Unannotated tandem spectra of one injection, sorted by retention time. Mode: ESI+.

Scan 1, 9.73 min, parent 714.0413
>50%: 714.0360
20-50%: 173.1522
5-20%: 115.1098	117.0887	231.1934	232.1968	233.1740	269.7171	289.2345	298.7373	299.2382	327.7611	347.2776	356.7791

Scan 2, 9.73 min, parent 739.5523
>50%: 736.5642	737.0683	737.5667
20-50%: 739.5482
5-20%: 117.0861	173.1552	735.4865	735.9964	736.9993
<5%: 231.1951	737.4933

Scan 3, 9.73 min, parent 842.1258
>50%: 838.6302	839.1345	839.6339
20-50%: 840.1384	842.1137
5-20%: 115.1093	116.1139	117.0886	173.1526	231.1925	233.1720	289.2327
<5%: 347.2766	830.6258

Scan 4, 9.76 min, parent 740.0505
>50%: 736.5646	737.0665	737.5697
20-50%: 738.0674	740.0404
5-20%: 173.1535	714.5416	736.5005
<5%: 115.1113	117.0900	728.5368	736.8666	737.6586

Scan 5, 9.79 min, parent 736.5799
>50%: 733.0176	733.5137	734.0156
20-50%: 115.1110	173.1519	231.1956	734.5198
5-20%: 117.0883	175.1647	226.9567	289.2353	714.5322	725.0253	733.7833

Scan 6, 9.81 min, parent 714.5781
>50%: 173.1521	231.1923	298.7378
20-50%: 115.1115	117.0891	175.1302	233.1704	269.7197	289.2382	301.2133	309.2149	327.7632	330.2372	414.8257

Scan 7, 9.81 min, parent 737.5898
>50%: 735.4942	735.9952
20-50%: 115.1101	117.0920	173.1508	733.5197	734.0249	734.5175
5-20%: 189.1420	226.9456	430.9141	714.0195	725.5480	735.0222

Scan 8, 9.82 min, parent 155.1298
>50%: 155.1277
20-50%: 112.0855

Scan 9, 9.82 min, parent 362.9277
>50%: 106.0356	163.0745
20-50%: 105.0327	107.9667	123.9344	133.1018	156.9451	158.9627	226.9434	271.1721
5-20%: 164.0755

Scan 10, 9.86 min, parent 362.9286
>50%: 158.9635	163.0751	164.0790
20-50%: 105.0311	129.9850	149.0666	151.0906	226.9514	361.1375	361.2559

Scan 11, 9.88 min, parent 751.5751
>50%: 751.5690
5-20%: 107.9668	132.0991	173.1459	184.8840	216.9248	241.2376	243.9407	259.9069	322.1268	327.7499	328.2684	700.6425	737.4882

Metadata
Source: Homo sapiens
Mass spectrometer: maXis
Run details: material: skin swab
Dataset: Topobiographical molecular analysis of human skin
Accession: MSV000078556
